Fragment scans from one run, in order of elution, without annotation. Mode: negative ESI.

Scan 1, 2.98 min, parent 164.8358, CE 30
120.914	1
147.044	7
164.836	100

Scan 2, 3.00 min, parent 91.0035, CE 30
44.998	100

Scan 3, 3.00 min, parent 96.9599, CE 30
78.959	5
96.960	100

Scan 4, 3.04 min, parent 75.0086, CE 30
72.993	1
75.009	100

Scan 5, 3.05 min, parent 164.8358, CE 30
43.030	1
79.957	2
93.034	2
119.050	2
121.030	3
147.045	9
164.836	100

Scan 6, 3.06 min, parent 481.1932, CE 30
113.036	8
147.045	2
164.071	100
196.072	3
200.071	2
217.097	6
244.061	3
261.088	21
278.113	3
361.151	20

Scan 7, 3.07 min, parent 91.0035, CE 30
44.998	100

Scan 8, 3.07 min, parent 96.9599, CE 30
78.959	6
96.960	100

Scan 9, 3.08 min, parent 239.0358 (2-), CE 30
79.957	77
80.965	100
122.975	5
176.055	24
219.020	49
239.035	8
299.140	6
352.106	8
353.114	14
397.105	24

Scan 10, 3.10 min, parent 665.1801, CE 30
203.082	4
213.012	2
259.017	3
275.012	2
284.012	2
330.017	16
332.033	3
348.027	3
461.090	100
462.093	6

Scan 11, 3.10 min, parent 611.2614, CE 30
100.937	1
116.050	2
159.092	2
203.047	2
203.082	100
204.084	2
222.867	2
407.278	16
591.367	1

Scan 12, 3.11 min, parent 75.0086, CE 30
72.993	1
75.009	100

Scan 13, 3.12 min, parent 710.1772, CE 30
258.009	46
276.020	25
286.013	7
287.034	12
304.015	100
330.019	14
331.025	19
375.067	42
461.088	36
462.097	83

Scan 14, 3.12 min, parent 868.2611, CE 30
276.020	16
287.036	9
330.017	11
331.025	13
375.067	38
401.082	5
416.093	7
461.091	39
462.098	100
463.101	7

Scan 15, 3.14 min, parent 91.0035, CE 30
44.998	100

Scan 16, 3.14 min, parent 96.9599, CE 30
78.959	5
81.072	1
96.960	100

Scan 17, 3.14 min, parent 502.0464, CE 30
171.934	9
251.951	55
259.017	49
284.013	12
292.978	7
303.007	14
330.017	100
330.064	7
348.027	15
456.042	30

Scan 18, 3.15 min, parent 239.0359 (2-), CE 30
79.957	57
80.965	100
176.055	29
176.556	6
219.020	41
239.036	9
299.139	7
352.108	7
353.116	12
397.106	17

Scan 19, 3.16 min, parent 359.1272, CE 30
74.025	47
119.086	2
120.012	26
220.098	9
238.108	100
254.085	10
269.054	2
272.096	15
313.048	35
359.128	15

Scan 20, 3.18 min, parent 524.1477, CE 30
80.965	2
152.996	2
185.093	6
341.183	1
410.203	10
427.168	3
442.173	4
444.191	100
445.195	4
524.146	11

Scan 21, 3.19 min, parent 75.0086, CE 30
72.993	1
75.009	100

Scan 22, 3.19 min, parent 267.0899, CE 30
50.978	2
80.965	3
96.960	2
107.133	2
223.062	2
267.090	100

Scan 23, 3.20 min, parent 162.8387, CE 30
55.074	1
73.029	1
79.957	2
80.965	1
91.055	2
119.051	1
162.839	100

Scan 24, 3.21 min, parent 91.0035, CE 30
44.998	100

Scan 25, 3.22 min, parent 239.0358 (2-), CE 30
79.957	54
80.965	100
122.976	10
176.055	38
176.556	9
219.020	33
239.036	14
352.109	9
353.116	12
397.107	13

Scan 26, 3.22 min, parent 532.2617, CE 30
130.062	17
174.088	14
196.061	6
295.129	100
313.141	13
316.141	9
470.225	22
488.239	8
514.253	14
532.266	8

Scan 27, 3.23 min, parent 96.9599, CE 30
40.965	1
51.946	1
78.959	4
96.960	100

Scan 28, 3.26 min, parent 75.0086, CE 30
72.993	1
75.009	100

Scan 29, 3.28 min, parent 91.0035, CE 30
44.998	100

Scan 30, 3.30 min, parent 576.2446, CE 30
64.028	4
148.044	6
187.083	15
209.093	7
217.094	18
261.127	6
341.116	13
358.143	40
546.234	7
576.244	100

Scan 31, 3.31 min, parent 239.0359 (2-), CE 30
79.957	45
80.965	100
122.976	8
176.055	32
200.002	8
219.021	21
299.141	8
352.106	8
353.115	7
397.105	7

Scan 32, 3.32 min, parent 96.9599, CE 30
78.959	5
96.960	100

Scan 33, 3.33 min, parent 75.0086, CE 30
72.993	1
75.009	100

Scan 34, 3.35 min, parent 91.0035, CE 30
44.998	100

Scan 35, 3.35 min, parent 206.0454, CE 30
73.030	1
161.045	5
162.056	19
163.059	100
164.061	1
189.038	9
206.045	1

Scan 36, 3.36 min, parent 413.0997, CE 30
80.965	4
81.023	2
96.960	2
114.056	2
162.056	30
206.045	100
275.092	2
331.119	2
333.134	42
367.212	3

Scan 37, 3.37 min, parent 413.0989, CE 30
79.957	2
80.965	7
96.960	2
114.056	2
145.061	3
162.056	29
206.045	100
331.121	2
333.134	63
367.212	4

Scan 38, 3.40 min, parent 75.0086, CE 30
72.993	1
75.009	100

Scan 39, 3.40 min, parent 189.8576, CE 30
46.996	17
61.988	8
79.957	3
102.949	12
142.051	15
143.865	100
148.043	18
161.876	10
161.892	3
189.858	12

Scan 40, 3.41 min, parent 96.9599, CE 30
78.959	4
96.960	100

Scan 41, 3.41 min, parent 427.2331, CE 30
79.957	10
80.965	55
124.077	8
229.133	9
257.131	8
257.166	21
301.155	100
302.160	7
345.145	55
427.238	11

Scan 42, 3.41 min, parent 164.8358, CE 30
77.040	1
121.029	100
147.045	5
164.836	50

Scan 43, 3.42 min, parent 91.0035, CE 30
44.998	100

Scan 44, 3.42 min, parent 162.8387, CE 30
44.998	1
59.014	1
73.029	1
74.033	1
91.055	2
119.050	1
136.995	1
162.839	100

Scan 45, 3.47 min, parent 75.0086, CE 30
72.993	1
75.009	100

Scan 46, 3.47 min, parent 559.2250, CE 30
128.035	100
170.046	3
239.067	24
241.119	24
299.085	2
308.161	3
352.151	15
370.161	11
541.214	8
559.224	31

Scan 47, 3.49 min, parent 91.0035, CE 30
44.998	100

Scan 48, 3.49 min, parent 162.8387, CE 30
59.014	1
73.030	1
91.055	1
105.988	1
119.050	1
122.838	1
162.839	100

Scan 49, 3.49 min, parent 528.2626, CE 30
58.697	4
528.262	100

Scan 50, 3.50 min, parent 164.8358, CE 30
77.039	1
121.029	100
147.045	4
164.836	34

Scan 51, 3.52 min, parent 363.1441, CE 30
79.958	5
80.965	12
123.012	3
139.007	6
281.185	3
283.154	6
287.128	73
317.139	100
318.142	3
346.133	3

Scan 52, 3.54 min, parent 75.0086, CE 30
72.993	1
75.009	100

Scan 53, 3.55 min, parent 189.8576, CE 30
46.996	3
61.988	10
102.949	9
143.865	100
146.939	3
148.045	4
161.875	10
161.892	4
187.155	2
189.858	13

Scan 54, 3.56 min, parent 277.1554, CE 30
75.009	9
80.965	11
91.055	10
129.103	80
147.044	19
164.071	21
174.056	23
190.051	19
233.165	17
277.158	100

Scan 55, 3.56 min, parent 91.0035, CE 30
44.998	100

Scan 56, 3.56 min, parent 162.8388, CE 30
59.014	1
91.055	2
119.050	1
162.839	100

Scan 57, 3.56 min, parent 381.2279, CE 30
79.957	24
80.965	15
212.109	5
240.090	5
255.082	1
255.113	100
256.117	8
301.119	3
363.183	2
381.230	59

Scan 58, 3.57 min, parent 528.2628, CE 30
528.049	1
528.261	100
528.428	1
528.471	1

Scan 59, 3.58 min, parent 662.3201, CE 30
662.020	1
662.089	1
662.318	100
662.612	1

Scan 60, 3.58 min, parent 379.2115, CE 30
73.029	39
80.965	100
162.838	33
253.136	55
259.019	32
290.031	34
335.182	47
335.226	52

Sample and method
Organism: Mus musculus
Mass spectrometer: Thermo Orbitrap Exploris 120
Sample: material: ileal contents; dose: 12 mg/kg; treatment: sodium fluoride (gavage); time: 8 weeks; strain: C57BL/6J; extract: 80% methanol-water
Study: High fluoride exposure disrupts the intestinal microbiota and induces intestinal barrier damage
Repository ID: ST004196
